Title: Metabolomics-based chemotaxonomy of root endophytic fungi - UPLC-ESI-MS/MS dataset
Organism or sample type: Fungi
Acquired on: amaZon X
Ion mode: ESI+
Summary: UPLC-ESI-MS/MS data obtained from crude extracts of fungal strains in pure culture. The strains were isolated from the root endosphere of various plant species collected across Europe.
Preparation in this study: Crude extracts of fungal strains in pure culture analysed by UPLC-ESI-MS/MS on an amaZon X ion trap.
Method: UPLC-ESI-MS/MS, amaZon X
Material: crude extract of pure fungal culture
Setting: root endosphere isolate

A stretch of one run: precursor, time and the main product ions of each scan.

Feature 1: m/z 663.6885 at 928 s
495.2216:15%, 496.2530:6%, 551.2694:69%, 552.2924:26%, 553.2401:4%, 607.2992:100%, 608.3032:38%, 609.3281:7%

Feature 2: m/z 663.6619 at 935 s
495.2587:16%, 496.3022:6%, 551.2530:59%, 552.2681:25%, 607.3082:100%, 608.2872:43%, 609.2860:5%, 661.4373:9%

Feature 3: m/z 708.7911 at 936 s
607.3351:27%, 608.3049:8%, 663.3912:100%, 664.3037:45%, 665.3009:4%

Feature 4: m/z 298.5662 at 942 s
168.1436:41%, 186.2249:38%, 187.1004:98%, 193.0217:43%, 202.8029:81%, 227.1468:59%, 234.2408:35%, 237.9912:85%, 243.2426:40%, 252.9024:88%, 253.1854:35%, 255.3047:50%, 256.0533:64%, 256.7407:100%, 261.2045:41%, 262.1154:80%, 268.1469:53%, 270.1780:95%, 271.0216:41%, 279.2718:34%, 280.0170:54%, 280.9908:38%

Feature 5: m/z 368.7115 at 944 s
287.3494:4%, 312.3356:11%, 313.2937:12%, 324.3209:100%, 325.2779:7%, 352.2554:5%

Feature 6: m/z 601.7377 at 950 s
349.1416:100%, 350.1566:16%, 459.3282:12%, 545.3953:10%, 583.2616:9%, 599.4384:4%

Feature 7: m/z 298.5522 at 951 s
133.0527:43%, 134.1158:32%, 138.9183:24%, 144.0198:95%, 181.0221:24%, 195.0844:25%, 223.0220:47%, 225.2046:39%, 237.1508:58%, 253.0555:49%, 253.2457:48%, 255.3094:44%, 256.1307:23%, 268.2489:38%, 269.2405:45%, 279.0732:100%, 279.2513:93%, 280.0526:23%, 281.1527:89%, 282.1194:23%, 282.9593:23%, 296.3036:24%

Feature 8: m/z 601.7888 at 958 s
265.2630:7%, 319.1115:6%, 349.1571:100%, 350.1548:25%, 376.1781:5%, 415.1492:30%, 454.1814:5%, 459.2631:5%, 460.3050:9%, 483.4200:5%, 487.2702:5%, 499.2829:5%, 533.3638:23%, 534.3217:5%, 543.3339:5%, 545.3671:6%, 557.2623:5%, 582.4238:9%, 583.3247:24%, 584.0966:11%, 584.4174:5%, 585.2982:7%

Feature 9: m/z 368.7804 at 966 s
152.9992:4%, 224.8967:4%, 289.1740:4%, 298.3655:5%, 324.3060:100%, 324.9293:5%, 325.3087:13%

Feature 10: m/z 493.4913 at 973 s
269.1119:13%, 381.2495:100%, 382.2047:19%

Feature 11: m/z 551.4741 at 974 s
202.8975:27%, 277.1468:28%, 293.3005:30%, 299.3097:100%, 313.1312:42%, 332.2974:32%, 349.1467:31%, 353.7106:38%, 410.1007:32%, 425.1238:80%, 427.1173:29%, 465.1308:31%, 479.3430:30%, 489.4547:34%, 490.3326:33%, 507.2144:99%, 511.2334:40%, 529.3030:29%, 534.1156:33%, 534.4495:35%, 535.3523:30%, 549.4006:40%

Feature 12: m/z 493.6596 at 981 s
261.1895:5%, 269.1084:12%, 279.1686:4%, 381.2353:100%, 382.2456:18%, 447.2869:5%, 475.2727:6%, 476.4098:5%

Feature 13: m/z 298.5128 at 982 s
137.8969:21%, 158.9319:69%, 177.0844:72%, 201.0525:22%, 202.0221:30%, 208.0245:20%, 211.0845:57%, 222.8656:36%, 233.1467:28%, 238.9608:33%, 240.2823:72%, 253.2366:45%, 256.0556:63%, 256.9281:20%, 265.0844:32%, 267.1781:24%, 271.2762:20%, 276.7716:19%, 279.2574:100%, 279.8347:29%, 280.2024:51%

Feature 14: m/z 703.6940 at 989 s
263.1343:13%, 265.0956:12%, 350.1781:13%, 377.9905:12%, 419.1503:62%, 445.2272:13%, 503.2399:50%, 531.3350:17%, 536.0659:14%, 546.3207:13%, 569.3286:82%, 570.4567:40%, 573.2235:12%, 577.2650:35%, 578.2612:12%, 659.2972:18%, 686.2850:14%, 686.7796:12%, 687.3547:13%, 694.3343:13%, 701.4174:100%, 702.1743:18%

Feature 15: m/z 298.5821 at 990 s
155.0533:100%, 185.1155:37%, 187.2421:26%, 198.9003:82%, 242.2784:32%, 243.1468:51%, 246.0842:21%, 252.9851:35%, 254.2719:31%, 254.9589:23%, 256.0664:75%, 262.1780:59%, 262.9904:65%, 279.1658:36%, 280.1788:32%, 280.8656:21%, 282.3344:57%

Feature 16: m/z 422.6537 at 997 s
134.1516:26%, 148.0904:10%, 195.1042:4%, 296.2066:5%, 322.2368:8%, 336.2371:100%, 337.2687:38%, 338.2215:5%, 350.2339:16%, 351.2696:6%

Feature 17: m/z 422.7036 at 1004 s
134.1090:6%, 148.1042:10%, 322.2282:12%, 336.2501:100%, 337.2266:35%, 350.2596:11%, 351.2525:11%, 377.2114:5%

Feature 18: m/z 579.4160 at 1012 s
241.1834:7%, 285.0382:5%, 297.2586:6%, 323.3597:6%, 386.3968:6%, 407.1967:5%, 434.4481:6%, 437.1840:6%, 447.3183:5%, 490.2461:5%, 493.2437:8%, 502.2093:6%, 511.2985:6%, 522.1573:6%, 532.3073:10%, 533.3945:10%, 535.3857:6%, 560.1190:6%, 561.3337:7%, 562.5009:19%, 563.1848:7%, 577.4268:100%

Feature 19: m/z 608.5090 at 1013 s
295.0927:9%, 309.3253:9%, 313.1736:13%, 355.0209:68%, 371.2430:9%, 379.1159:9%, 454.1377:10%, 462.4025:36%, 463.3686:32%, 519.4607:58%, 523.1810:9%, 529.3498:13%, 547.3225:59%, 547.5222:16%, 551.2057:18%, 578.4803:9%, 587.1470:9%, 589.2435:19%, 590.3922:20%, 592.2517:14%, 603.2627:10%, 606.4397:100%

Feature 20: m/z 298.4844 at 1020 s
125.1197:47%, 132.1384:29%, 172.8340:35%, 191.1165:15%, 197.0527:19%, 211.1777:16%, 219.0846:19%, 238.1158:27%, 242.2336:100%, 245.0844:16%, 252.7405:50%, 253.1134:43%, 253.2266:12%, 254.1217:46%, 254.8849:48%, 256.1211:56%, 256.2722:15%, 270.9592:19%, 279.1558:27%, 279.9285:25%, 280.2399:28%, 281.1793:50%

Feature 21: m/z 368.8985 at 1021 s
175.0843:4%, 273.1887:4%, 323.1664:12%, 324.3314:100%, 325.3505:6%, 349.2281:8%

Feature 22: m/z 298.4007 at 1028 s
128.1701:26%, 139.1771:36%, 153.0534:36%, 162.8969:81%, 178.1154:38%, 180.1146:40%, 186.2403:25%, 199.8660:35%, 252.8027:33%, 253.1080:27%, 253.3079:29%, 254.1360:100%, 257.2090:28%, 269.3032:31%, 272.3343:23%, 286.9269:23%

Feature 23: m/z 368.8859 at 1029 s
175.0228:4%, 248.7585:4%, 268.0912:4%, 297.1481:4%, 311.0749:5%, 324.3389:100%, 325.3420:17%, 349.2758:7%, 350.2152:6%

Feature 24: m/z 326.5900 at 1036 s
186.2181:100%

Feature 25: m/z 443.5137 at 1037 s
177.1823:21%, 261.0894:100%, 275.7617:18%, 299.2389:19%, 306.7796:51%, 309.2320:20%, 311.2464:54%, 361.1721:22%, 384.2088:19%, 385.2984:55%, 389.9596:28%, 396.0756:18%, 397.0552:29%, 397.2700:38%, 399.1949:98%, 421.2146:18%, 423.3943:19%, 424.2624:23%, 425.2621:96%, 425.9615:22%, 427.2100:41%, 441.3205:21%

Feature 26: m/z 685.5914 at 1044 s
269.0074:6%, 355.0510:29%, 356.0182:7%, 358.9468:7%, 375.0857:5%, 429.0055:100%, 430.0088:56%, 431.0397:23%, 431.9919:10%, 617.4110:12%, 618.4576:5%, 640.2979:8%, 641.3379:6%, 648.6447:5%, 649.4929:4%, 666.2433:6%, 666.6190:58%, 667.5904:28%, 668.4741:4%, 683.3505:18%

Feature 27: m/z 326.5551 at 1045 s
186.2386:100%, 187.1373:12%, 239.1978:5%, 308.2990:4%

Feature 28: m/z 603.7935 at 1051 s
247.1179:55%, 265.2187:100%, 283.2379:71%, 295.2299:41%, 437.1600:61%, 447.2863:30%, 463.0220:45%, 527.5800:25%, 529.4323:37%, 557.1584:26%, 557.9931:33%, 559.5627:32%, 568.2792:32%, 578.4033:39%, 581.5096:39%, 582.8596:40%, 584.2847:33%, 585.3574:34%, 585.9060:29%, 586.4561:30%, 586.7861:26%, 593.4448:29%

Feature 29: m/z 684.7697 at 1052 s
268.9821:6%, 355.0255:25%, 356.0648:12%, 357.0569:4%, 358.9313:4%, 429.0301:100%, 430.0216:36%, 431.0110:14%, 666.6189:46%, 667.5356:19%, 667.7995:7%, 682.3457:4%

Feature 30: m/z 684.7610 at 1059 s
282.2906:5%, 355.0736:21%, 356.0573:6%, 357.0851:4%, 358.9043:5%, 429.0280:88%, 430.0255:31%, 431.0349:17%, 648.5807:5%, 649.5463:6%, 666.6071:100%, 667.6417:42%

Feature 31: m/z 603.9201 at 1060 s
247.0988:32%, 265.2133:100%, 277.1870:40%, 293.2196:27%, 321.2645:28%, 346.1819:28%, 527.2358:29%, 545.3464:29%, 559.3580:28%, 561.1605:36%, 564.4595:26%, 578.9952:28%, 579.6020:26%, 580.9609:27%, 581.3561:38%, 582.5893:35%, 583.6771:27%, 585.7886:34%, 586.2412:33%, 587.3958:43%, 594.4114:32%, 601.5985:32%

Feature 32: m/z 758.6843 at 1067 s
476.2659:56%, 502.9969:45%, 505.5083:56%, 575.3938:54%, 577.5004:45%, 578.5286:53%, 604.4575:50%, 617.3893:49%, 654.9006:59%, 695.2249:51%, 716.4097:100%, 734.8348:55%, 738.4374:76%, 738.9960:47%, 739.3084:65%, 739.8220:48%, 740.6137:66%, 749.2184:78%, 751.0223:49%, 753.6188:52%, 755.6703:77%, 756.5935:66%

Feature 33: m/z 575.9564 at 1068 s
177.1602:48%, 263.2858:58%, 265.2383:68%, 313.3331:100%, 318.2131:51%, 319.1972:100%, 339.9905:59%, 531.0996:68%, 534.6873:48%, 535.0072:57%, 535.7477:50%, 546.1024:54%, 553.6190:54%, 553.9919:55%, 554.6924:100%, 555.4647:46%, 557.0743:49%, 559.1808:92%, 560.5331:61%, 565.4099:56%, 568.4905:57%, 574.2501:49%

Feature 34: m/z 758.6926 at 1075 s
428.9820:61%, 503.0699:48%, 504.4052:44%, 573.4409:90%, 577.3380:36%, 601.3347:51%, 692.7315:49%, 698.2894:47%, 711.8841:46%, 716.2440:43%, 716.5027:66%, 717.5626:37%, 718.0775:46%, 722.9741:53%, 736.2391:57%, 736.5070:60%, 738.0059:100%, 739.0646:65%, 740.4337:63%, 741.1317:43%, 743.1159:59%, 755.9185:68%

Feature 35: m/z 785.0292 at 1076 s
426.1469:43%, 475.1868:46%, 503.1920:52%, 511.3913:82%, 599.3029:62%, 602.4746:49%, 642.5076:41%, 684.4734:39%, 722.5134:53%, 739.2784:55%, 742.1934:48%, 743.6777:100%, 744.2876:94%, 748.4280:50%, 756.1445:41%, 761.2572:40%, 766.2287:65%, 776.6469:59%, 779.9595:48%, 781.9095:43%, 782.2258:42%, 782.4746:87%

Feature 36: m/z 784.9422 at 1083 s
474.1469:37%, 511.3110:100%, 512.3204:65%, 513.2240:40%, 520.3073:31%, 522.5422:29%, 538.6171:41%, 634.8655:46%, 681.0533:38%, 705.4905:36%, 722.5456:29%, 733.7718:39%, 738.3514:82%, 740.1423:37%, 740.3402:33%, 744.0427:39%, 761.1616:54%, 762.7863:30%, 765.0193:45%, 766.2310:39%, 767.4362:49%, 776.4909:37%

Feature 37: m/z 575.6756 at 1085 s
265.2945:47%, 313.3194:74%, 314.3752:52%, 455.3100:100%, 456.2406:42%, 476.9298:58%, 495.1357:48%, 520.0842:57%, 528.2141:34%, 528.3950:36%, 529.5293:37%, 531.1273:35%, 532.2093:41%, 541.3303:36%, 554.7639:44%, 556.2016:57%, 556.5001:53%, 557.5312:43%, 559.4954:51%, 560.2581:48%, 562.8627:47%, 564.7861:35%

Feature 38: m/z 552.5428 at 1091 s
359.9601:7%, 361.8792:100%, 471.6689:9%, 472.6787:8%, 473.0089:6%, 473.3348:8%, 481.2458:6%, 490.1638:8%, 490.5836:5%, 490.9680:11%, 491.4020:13%, 491.8166:13%, 492.1672:7%, 492.4279:5%, 492.7808:7%, 493.3018:10%, 493.7350:17%, 494.4726:7%, 521.5043:7%, 522.9426:5%, 523.3228:15%, 523.7496:10%

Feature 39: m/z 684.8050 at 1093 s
355.0682:4%, 428.9884:20%, 430.0197:14%, 431.0767:5%, 630.5793:4%, 648.6157:15%, 649.5600:6%, 666.5832:100%, 666.8064:17%, 667.5815:52%, 667.7443:8%, 668.6498:14%

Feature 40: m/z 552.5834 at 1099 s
359.8646:9%, 361.8841:100%, 362.8509:15%, 471.6771:13%, 472.8411:7%, 474.1991:9%, 489.7192:6%, 490.5016:11%, 491.0076:11%, 491.2696:9%, 491.5575:12%, 491.7889:13%, 492.1212:9%, 492.4004:8%, 493.5475:7%, 494.2534:9%, 495.3137:12%, 495.8121:9%, 522.9816:7%, 523.3552:12%, 523.7151:12%, 524.2178:8%

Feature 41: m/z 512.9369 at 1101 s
455.2577:61%, 472.5772:44%, 472.9241:88%, 474.9606:46%, 484.6561:70%, 485.2013:55%, 485.6989:93%, 486.2670:67%, 486.7566:73%, 487.0102:41%, 488.1311:45%, 490.5558:63%, 491.5143:66%, 491.8346:60%, 492.3759:69%, 492.7914:100%, 493.0460:60%, 496.4067:44%, 503.0263:50%, 505.3684:58%, 505.8689:48%, 507.7741:43%

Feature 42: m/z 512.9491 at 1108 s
471.6739:99%, 473.9385:56%, 484.6718:69%, 485.0518:65%, 485.6772:80%, 485.9957:48%, 486.4537:70%, 487.8578:72%, 488.2236:50%, 489.8653:51%, 490.9841:100%, 491.3631:88%, 491.7419:62%, 492.4897:87%, 494.1212:54%, 494.6716:75%, 495.2501:52%, 495.5571:84%, 504.0948:49%, 504.8054:57%, 505.1826:46%, 505.5610:60%

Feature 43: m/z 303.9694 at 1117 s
244.9658:19%, 274.9108:7%, 275.9710:22%, 276.7853:18%, 277.2921:4%, 277.7149:5%, 278.2213:8%, 280.7924:100%, 281.3430:4%, 281.7755:20%, 282.2894:12%, 282.8765:5%, 283.2485:7%, 284.7096:5%

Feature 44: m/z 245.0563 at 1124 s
120.1109:12%, 126.8656:4%, 172.0702:5%, 172.9771:100%, 174.1313:7%, 201.0422:5%, 201.8497:5%, 203.9090:11%, 217.0417:12%, 219.2403:5%

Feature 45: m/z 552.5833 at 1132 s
359.8625:14%, 361.9025:100%, 362.9302:12%, 471.6808:11%, 473.3071:9%, 475.2104:7%, 489.4942:7%, 490.4264:16%, 491.0327:12%, 491.3450:10%, 492.0152:12%, 492.5731:22%, 492.8660:7%, 493.1400:9%, 494.6613:12%, 495.0527:13%, 495.4859:9%, 496.4681:7%, 522.6118:8%, 523.0461:13%, 523.3034:7%, 523.5708:13%

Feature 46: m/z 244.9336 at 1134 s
108.0217:6%, 120.1284:13%, 138.0640:11%, 172.9612:100%, 173.9984:11%, 178.1779:5%, 185.0842:4%, 186.9283:9%, 201.9611:7%, 203.8006:8%, 215.0165:8%, 216.2095:5%, 217.0227:5%, 219.9460:7%, 222.8843:5%, 227.7585:11%

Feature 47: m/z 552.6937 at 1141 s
359.8622:11%, 361.8554:100%, 362.8515:8%, 473.8037:9%, 475.0638:9%, 490.0446:9%, 490.4439:10%, 491.1453:9%, 491.5067:13%, 491.9566:13%, 492.4520:9%, 492.8015:6%, 493.4387:7%, 493.9534:7%, 494.5078:7%, 495.0202:6%, 495.9553:6%, 500.1589:10%, 521.4600:6%, 522.7340:10%, 523.4895:12%, 523.9554:10%

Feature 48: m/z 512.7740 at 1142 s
439.7406:33%, 472.6707:29%, 473.7745:31%, 479.5751:43%, 485.1867:55%, 485.5637:35%, 486.0273:29%, 490.9882:31%, 491.2847:35%, 491.5738:100%, 492.3179:43%, 493.5861:67%, 494.1204:40%, 494.5724:73%, 495.0135:30%, 495.6536:51%, 497.3034:41%, 497.7486:37%, 499.4090:59%, 500.0842:29%, 504.6941:34%, 510.2717:38%

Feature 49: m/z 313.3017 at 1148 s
109.0442:39%, 111.1410:11%, 171.0826:20%, 191.1467:50%, 199.9901:17%, 225.9851:13%, 237.2281:5%, 239.2095:36%, 252.8655:100%, 257.0652:80%, 265.0533:53%, 285.0532:85%, 286.3317:7%, 291.6782:60%, 297.0119:5%, 309.7720:52%, 311.3054:31%

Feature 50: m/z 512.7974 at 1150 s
414.3031:36%, 473.0445:65%, 473.4666:48%, 473.8273:69%, 474.3991:29%, 485.1478:26%, 485.7856:29%, 490.4529:56%, 490.9726:74%, 492.3831:42%, 493.1846:43%, 494.0689:39%, 494.6638:33%, 496.2625:86%, 502.4911:73%, 503.0790:37%, 503.5111:26%, 504.3448:35%, 504.7736:42%, 505.4258:100%, 506.2994:63%, 509.7494:51%

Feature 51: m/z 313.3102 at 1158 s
102.9583:26%, 123.1147:22%, 161.0844:51%, 191.1158:83%, 215.1452:18%, 227.0832:27%, 233.9885:28%, 239.2977:8%, 240.8637:13%, 274.3033:34%, 279.1733:9%, 291.8344:100%, 297.0220:95%, 297.9578:12%, 299.8329:19%, 305.2764:34%

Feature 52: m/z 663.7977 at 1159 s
491.5473:6%, 495.2406:13%, 496.1675:5%, 551.2755:58%, 552.2833:43%, 607.2850:100%, 607.7137:18%, 608.2378:47%, 608.4520:7%, 609.3440:7%, 619.5847:5%
